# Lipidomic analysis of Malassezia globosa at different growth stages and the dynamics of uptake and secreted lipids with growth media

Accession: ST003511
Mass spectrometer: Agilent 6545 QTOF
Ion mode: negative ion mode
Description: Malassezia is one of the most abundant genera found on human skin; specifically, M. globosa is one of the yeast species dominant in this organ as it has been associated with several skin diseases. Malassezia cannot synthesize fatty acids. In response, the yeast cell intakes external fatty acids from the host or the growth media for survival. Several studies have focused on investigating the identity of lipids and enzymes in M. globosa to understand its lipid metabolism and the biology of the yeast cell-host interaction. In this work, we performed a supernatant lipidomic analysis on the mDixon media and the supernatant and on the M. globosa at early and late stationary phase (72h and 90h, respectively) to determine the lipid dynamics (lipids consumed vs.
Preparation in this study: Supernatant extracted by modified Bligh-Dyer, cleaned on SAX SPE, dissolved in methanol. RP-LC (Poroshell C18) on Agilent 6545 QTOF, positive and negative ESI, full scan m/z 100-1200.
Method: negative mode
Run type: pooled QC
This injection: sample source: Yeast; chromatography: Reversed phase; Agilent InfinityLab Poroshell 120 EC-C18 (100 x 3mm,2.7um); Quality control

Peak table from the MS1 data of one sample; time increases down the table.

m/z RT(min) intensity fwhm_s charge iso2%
469.239 1.16 1.3e3 3 - -
123.902 1.17 2.5e3 10 - -
168.836 1.17 1.4e3 4 - -
579.329 1.17 1.2e3 4 1 -
441.243 1.17 1.2e3 3 - -
172.830 1.17 1.2e3 7 - -
501.299 1.17 1.1e3 2 - -
841.548 1.17 2.4e3 2 1 -
869.543 1.17 2.3e3 2 1 -
928.654 1.17 1.6e3 2 - -
914.639 1.17 1.4e3 2 1 -
107.025 1.17 1.1e3 6 - -
939.636 1.17 1.1e3 4 1 -
901.605 1.18 2.5e3 2 1 21
170.832 1.18 1.7e3 5 - -
528.319 1.18 1.7e3 4 1 -
504.299 1.18 1.5e3 2 - -
509.330 1.18 1.1e3 2 - -
283.265 1.19 2.4e3 8 - -
525.290 1.19 2.3e3 3 1 -
503.264 1.19 1.3e3 3 - -
257.176 1.19 1.3e3 5 - -
524.294 1.19 1.1e3 2 - -
125.900 1.19 2.1e3 9 - -
520.365 1.19 1.7e3 3 1 -
116.025 1.19 1.5e3 8 - -
361.239 1.19 1.3e3 2 - -
549.269 1.19 1.1e3 3 - -
331.250 1.20 1.5e3 3 - -
213.150 1.20 1.2e3 6 - -
285.207 1.20 1.2e3 6 - -
157.871 1.20 1.0e3 2 - -
283.192 1.21 1.6e3 3 - -
480.295 1.21 1.5e3 2 - -
211.134 1.21 1.5e3 4 - -
544.292 1.21 1.1e3 2 - -
467.302 1.21 1.0e3 3 - -
327.218 1.21 2.3e3 5 - -
534.346 1.21 2.1e3 2 1 -
788.481 1.21 2.1e3 2 - -
223.134 1.21 1.8e3 2 - -
592.310 1.21 1.4e3 2 - -
802.496 1.22 3.1e3 2 1 -
942.632 1.22 2.3e3 2 1 -
520.310 1.22 1.9e3 2 - -
287.224 1.22 1.6e3 3 - -
616.317 1.22 1.5e3 2 - -
975.592 1.22 1.5e3 2 1 -
928.601 1.22 1.4e3 1 - -
259.193 1.22 1.3e3 3 - -
239.060 1.22 1.0e3 2 - -
512.280 1.22 3.1e3 3 - -
265.149 1.22 3.0e3 8 - -
131.014 1.22 2.5e3 5 - -
906.572 1.22 2.5e3 2 1 -
205.014 1.22 2.5e3 4 - -
132.013 1.22 1.9e3 2 - -
157.016 1.22 1.4e3 1 - -
881.598 1.22 1.2e3 2 - -
179.015 1.22 1.1e3 1 - -
521.314 1.22 1.1e3 2 - -
856.595 1.23 2.7e3 3 1 -
450.293 1.23 2.5e3 6 - -
523.289 1.23 2.4e3 6 - -
545.290 1.23 2.3e3 3 1 -
495.296 1.23 2.1e3 7 - -
748.493 1.23 1.7e3 5 1 -
421.228 1.23 1.7e3 8 - -
297.154 1.23 1.5e3 2 - -
337.206 1.23 1.4e3 7 - -
352.250 1.23 1.0e3 6 - -
321.211 1.23 1.0e3 4 - -
487.266 1.24 1.5e3 4 - -
824.559 1.24 1.4e3 3 - -
594.298 1.24 1.4e3 6 - -
854.529 1.24 1.3e3 4 - -
547.297 1.24 1.2e3 5 - -
325.202 1.24 1.1e3 6 - -
1230.847 1.24 1.1e3 3 - -
569.298 1.24 1.1e3 3 - -
877.490 1.24 2.0e3 3 - -
1233.848 1.24 1.6e3 3 - -
353.202 1.24 1.1e3 3 - -
505.252 1.25 3.1e3 3 1 -
858.580 1.25 2.3e3 4 - -
818.434 1.25 1.3e3 2 - -
527.285 1.25 1.1e3 3 - -
505.180 1.25 2.7e3 3 1 97
853.525 1.25 2.2e3 4 - -
839.559 1.25 2.0e3 3 - -
809.240 1.25 1.9e3 2 - -
404.378 1.25 1.5e3 3 - -
809.471 1.25 1.5e3 2 - -
810.191 1.25 1.5e3 2 - -
404.510 1.25 1.0e3 2 - -
492.298 1.26 3.0e3 3 1 -
1261.804 1.26 2.1e3 3 1 -
411.294 1.26 1.7e3 4 - -
809.353 1.26 1.6e3 3 - -
809.420 1.26 1.6e3 3 - -
236.106 1.26 1.4e3 5 - -
404.411 1.26 1.4e3 3 - -
567.284 1.26 2.9e3 3 - -
747.490 1.26 2.9e3 4 - -
290.140 1.26 2.9e3 3 - -
823.556 1.26 2.2e3 3 - -
878.492 1.26 1.5e3 3 1 -
452.292 1.27 2.7e3 6 - -
898.607 1.27 2.4e3 2 1 22
326.189 1.27 1.9e3 5 - -
813.554 1.27 1.6e3 4 1 -
312.172 1.27 1.6e3 6 - -
221.155 1.27 1.2e3 5 - -
493.280 1.27 1.1e3 3 - -
558.292 1.27 1.0e3 3 - -
309.174 1.27 2.7e3 3 - -
595.294 1.27 2.0e3 5 - -
475.268 1.27 1.8e3 5 - -
571.294 1.27 1.6e3 5 - -
480.286 1.27 1.2e3 4 - -
331.250 1.27 1.2e3 2 - -
549.289 1.27 1.1e3 5 - -
939.633 1.28 2.3e3 2 1 -
1318.877 1.28 2.3e3 2 1 49
574.271 1.28 2.2e3 3 1 -
405.268 1.28 1.8e3 3 - -
132.013 1.28 1.7e3 5 - -
839.589 1.28 1.6e3 5 - -
497.294 1.29 3.0e3 6 1 -
133.009 1.29 2.8e3 3 - -
910.587 1.29 2.7e3 3 1 -
928.600 1.29 2.4e3 3 1 22
139.007 1.29 2.2e3 5 - -
967.628 1.29 2.0e3 2 1 34
565.312 1.29 1.6e3 3 - -
588.326 1.29 1.2e3 3 - -
494.298 1.29 1.1e3 7 - -
1330.826 1.29 1.0e3 4 1 -
898.537 1.29 1.0e3 2 1 -
521.311 1.29 2.4e3 3 - -
981.608 1.29 2.3e3 3 1 31
742.460 1.29 2.2e3 3 1 -
770.490 1.29 2.2e3 3 1 -
589.318 1.29 2.1e3 3 - -
817.516 1.29 2.1e3 3 1 -
576.227 1.29 2.0e3 3 1 -
908.610 1.29 1.9e3 3 - -
892.578 1.29 1.8e3 3 1 -
561.315 1.29 1.5e3 3 - -
501.303 1.29 1.3e3 3 - -
340.205 1.29 1.2e3 6 - -
563.318 1.29 1.2e3 4 - -
496.298 1.29 1.2e3 7 - -
523.309 1.29 1.1e3 4 - -
616.319 1.30 2.4e3 3 1 -
562.304 1.30 2.1e3 3 - -
131.014 1.30 2.0e3 6 - -
519.313 1.30 1.4e3 4 - -
786.485 1.30 1.2e3 3 - -
774.464 1.30 1.2e3 3 - -
961.599 1.30 1.1e3 2 - -
564.315 1.30 2.3e3 3 1 -
203.019 1.30 1.2e3 3 - -
119.025 1.30 1.1e3 9 - -
561.393 1.31 1.6e3 3 - -
205.014 1.31 2.3e3 5 - -
577.378 1.31 1.0e3 4 - -
447.313 1.32 1.6e3 5 - -
157.015 1.32 1.2e3 5 - -
311.223 1.32 2.3e3 4 - -
337.239 1.32 1.6e3 4 - -
475.272 1.32 1.0e3 2 - -
492.334 1.33 1.0e3 3 - -
170.833 1.34 1.6e3 4 - -
168.836 1.34 1.2e3 2 - -
313.239 1.34 2.5e3 7 - -
116.026 1.35 1.3e3 6 - -
477.340 1.35 1.3e3 1 - -
210.077 1.36 1.6e3 3 - -
909.622 1.37 3.0e3 3 1 23
840.602 1.37 2.8e3 4 1 25
395.244 1.37 1.2e3 3 - -
545.329 1.37 1.0e3 4 - -
744.490 1.37 2.5e3 3 1 -
478.318 1.37 1.8e3 3 - -
433.276 1.37 1.7e3 2 - -
873.621 1.37 1.6e3 3 1 31
530.211 1.37 1.4e3 5 - -
887.616 1.38 3.1e3 2 1 28
758.506 1.38 3.0e3 3 1 21
772.522 1.38 2.1e3 3 1 -
519.330 1.38 2.1e3 4 - -
518.312 1.38 1.2e3 5 - -
195.140 1.38 1.2e3 4 - -
532.209 1.38 1.1e3 4 - -
698.469 1.38 1.1e3 3 1 -
239.130 1.39 2.1e3 4 - -
572.327 1.39 1.9e3 3 - -
532.239 1.39 1.4e3 3 1 -
544.340 1.39 1.0e3 4 - -
477.320 1.39 3.2e3 2 - -
475.324 1.39 1.9e3 4 - -
213.150 1.39 1.8e3 5 - -
481.283 1.39 1.6e3 4 1 -
925.652 1.39 1.5e3 4 1 -
517.291 1.39 1.3e3 5 - -
468.290 1.40 2.4e3 4 1 -
139.007 1.40 1.8e3 4 - -
271.192 1.40 1.0e3 6 - -
912.659 1.40 1.2e3 2 1 -
568.178 1.40 1.1e3 3 - -
553.341 1.40 1.0e3 3 - -
354.266 1.41 1.4e3 3 - -
449.293 1.41 2.0e3 3 - -
835.390 1.41 1.9e3 2 1 -
805.985 1.41 1.3e3 7 - -
556.208 1.41 1.2e3 3 - -
354.230 1.41 1.2e3 5 - -
297.154 1.41 1.2e3 7 - -
341.235 1.41 1.0e3 3 - -
427.264 1.42 1.6e3 2 - -
555.206 1.42 1.6e3 3 - -
528.209 1.42 1.2e3 4 - -
513.196 1.42 2.9e3 3 1 -
216.169 1.42 1.7e3 2 - -
529.207 1.42 1.6e3 3 - -
554.209 1.42 1.6e3 2 - -
447.277 1.42 1.0e3 3 - -
490.355 1.44 1.5e3 3 - -
167.836 1.45 1.2e3 4 - -
426.266 1.45 1.6e3 3 - -
241.182 1.47 1.1e3 7 - -
855.583 1.50 1.0e3 5 - -
854.580 1.51 1.1e3 6 - -
194.083 1.51 1.2e3 3 - -
303.163 1.51 1.0e3 2 - -
350.127 1.52 1.2e3 1 - -
259.193 1.53 1.1e3 3 - -
287.223 1.53 2.6e3 3 - -
553.287 1.53 2.0e3 3 1 -
478.287 1.53 1.9e3 4 - -
911.600 1.53 1.2e3 3 1 35
293.179 1.54 3.1e3 4 - -
555.330 1.54 3.0e3 3 1 -
266.183 1.54 2.5e3 3 - -
421.229 1.54 2.3e3 4 - -
337.207 1.54 1.7e3 4 - -
542.280 1.54 1.6e3 4 - -
365.045 1.54 1.5e3 3 - -
507.278 1.54 1.4e3 4 - -
548.291 1.54 1.4e3 3 - -
521.273 1.54 1.3e3 3 - -
593.293 1.54 1.2e3 4 - -
723.415 1.54 1.2e3 3 - -
233.155 1.54 1.1e3 3 - -
769.492 1.54 1.1e3 3 - -
745.441 1.55 2.8e3 3 1 -
503.264 1.55 2.0e3 4 1 -
950.598 1.55 1.8e3 2 1 -
606.329 1.55 1.7e3 2 - -
985.675 1.55 1.7e3 3 1 -
714.462 1.55 1.7e3 3 - -
377.042 1.55 1.2e3 4 - -
571.290 1.55 1.1e3 4 - -
790.494 1.55 1.0e3 2 - -
531.306 1.55 1.0e3 2 - -
843.563 1.55 3.2e3 4 1 23
551.283 1.55 2.4e3 4 1 -
1345.787 1.55 1.6e3 3 1 55
528.310 1.55 1.5e3 3 - -
915.567 1.55 1.3e3 3 1 -
538.355 1.55 1.2e3 3 - -
804.512 1.55 1.1e3 2 1 -
577.284 1.55 1.1e3 4 - -
775.485 1.56 2.9e3 3 1 -
909.514 1.56 2.5e3 3 1 -
121.030 1.56 2.1e3 3 - -
896.557 1.56 2.0e3 3 - -
520.293 1.56 1.8e3 4 - -
533.176 1.56 1.7e3 4 1 66
575.290 1.56 1.1e3 3 - -
134.037 1.56 3.0e3 3 - -
309.175 1.56 2.1e3 3 - -
127.113 1.56 2.0e3 3 - -
522.295 1.56 2.0e3 4 - -
375.043 1.56 1.3e3 3 - -
576.290 1.56 1.2e3 4 - -
139.007 1.57 2.8e3 4 - -
521.296 1.57 2.4e3 3 - -
571.141 1.57 1.1e3 4 - -
285.208 1.57 1.0e3 2 - -
515.260 1.57 1.8e3 4 - -
122.036 1.58 1.1e3 4 - -
168.836 1.58 2.6e3 13 - -
311.224 1.59 2.9e3 4 - -
377.271 1.59 1.9e3 3 1 -
169.834 1.62 2.1e3 3 - -
447.313 1.63 1.1e3 4 - -
155.874 1.63 1.5e3 5 - -
146.964 1.65 1.2e3 5 - -
221.800 1.66 1.1e3 11 - -
504.334 1.67 1.1e3 3 - -
450.330 1.68 1.5e3 5 1 -
170.833 1.70 2.7e3 37 - -
203.016 1.70 1.4e3 11 - -
174.829 1.70 1.2e3 5 - -
264.836 1.70 1.0e3 3 - -
157.872 1.71 1.1e3 13 - -
982.990 1.71 2.5e3 14 - -
223.798 1.72 1.8e3 15 - -
105.017 1.74 1.0e3 3 - -
167.836 1.75 1.4e3 3 - -
356.282 1.75 1.1e3 3 - -
465.287 1.75 1.2e3 2 - -
121.041 1.76 1.4e3 2 - -
202.020 1.77 1.5e3 7 - -
107.025 1.77 1.4e3 6 - -
497.313 1.78 1.8e3 3 1 -
607.351 1.78 1.5e3 3 1 -
125.900 1.80 2.6e3 19 - -
171.831 1.81 1.3e3 2 - -
176.020 1.81 1.3e3 2 - -
219.030 1.81 1.1e3 3 - -
157.015 1.82 1.4e3 3 - -
119.025 1.83 1.3e3 2 - -
116.025 1.85 1.8e3 6 - -
578.301 1.86 1.0e3 1 - -
481.299 1.86 1.9e3 3 1 -
480.303 1.86 1.4e3 4 - -
551.295 1.86 1.3e3 3 - -
809.576 1.86 1.2e3 2 - -
265.149 1.87 2.3e3 3 - -
479.301 1.87 2.0e3 3 - -
293.180 1.87 1.8e3 4 - -
229.182 1.87 1.8e3 3 - -
478.303 1.87 1.2e3 2 - -
421.228 1.87 1.2e3 3 - -
309.175 1.87 1.1e3 2 - -
827.585 1.87 1.1e3 2 1 -
427.264 1.87 2.7e3 3 1 40
805.560 1.87 2.4e3 4 1 29
438.335 1.87 1.8e3 3 - -
139.007 1.87 1.3e3 4 - -
297.154 1.87 1.2e3 2 - -
315.255 1.88 2.3e3 4 - -
293.178 1.88 1.5e3 3 - -
459.274 1.88 1.3e3 5 - -
131.036 1.88 1.2e3 2 - -
434.297 1.88 1.1e3 3 - -
172.830 1.88 2.8e3 1 - -
305.105 1.88 1.7e3 3 - -
449.328 1.88 1.7e3 8 - -
509.294 1.88 1.6e3 3 - -
440.301 1.88 1.5e3 3 - -
811.576 1.88 1.4e3 3 1 -
551.288 1.88 1.2e3 3 - -
369.266 1.88 1.2e3 4 - -
241.181 1.88 1.0e3 2 - -
313.240 1.89 1.6e3 5 - -
447.313 1.91 3.0e3 4 1 -
343.249 1.91 1.0e3 3 - -
121.041 1.95 1.1e3 3 - -
982.990 1.96 2.3e3 5 1 -
449.245 2.00 1.8e3 2 - -
343.287 2.00 1.0e3 2 - -
527.300 2.01 1.7e3 5 - -
157.016 2.01 1.5e3 12 - -
593.297 2.01 1.2e3 2 - -
713.520 2.01 2.8e3 2 1 -
311.203 2.01 1.7e3 5 - -
425.259 2.01 1.4e3 3 - -
549.290 2.01 1.3e3 2 - -
115.921 2.01 1.1e3 2 - -
521.293 2.01 1.0e3 4 - -
275.169 2.02 2.7e3 4 - -
353.202 2.02 2.4e3 5 - -
471.270 2.02 2.4e3 6 1 44
133.009 2.02 2.0e3 9 - -
448.308 2.02 2.0e3 4 - -
705.468 2.02 1.7e3 4 - -
327.185 2.02 1.5e3 2 - -
705.532 2.02 1.3e3 2 1 -
488.307 2.02 1.1e3 4 - -
497.294 2.02 1.1e3 5 - -
460.279 2.02 1.1e3 2 - -
422.231 2.02 1.1e3 6 - -
337.206 2.02 3.0e3 5 - -
550.291 2.02 2.9e3 4 - -
791.567 2.02 2.8e3 4 1 -
552.296 2.02 2.6e3 3 - -
533.293 2.02 2.4e3 3 1 -
321.212 2.02 2.2e3 4 - -
313.166 2.02 1.9e3 2 - -
477.286 2.02 1.8e3 4 - -
405.277 2.02 1.6e3 4 - -
266.152 2.02 1.5e3 5 - -
123.012 2.02 1.3e3 5 - -
531.301 2.02 1.2e3 5 - -
1223.848 2.02 1.2e3 3 - -
441.254 2.02 1.1e3 5 - -
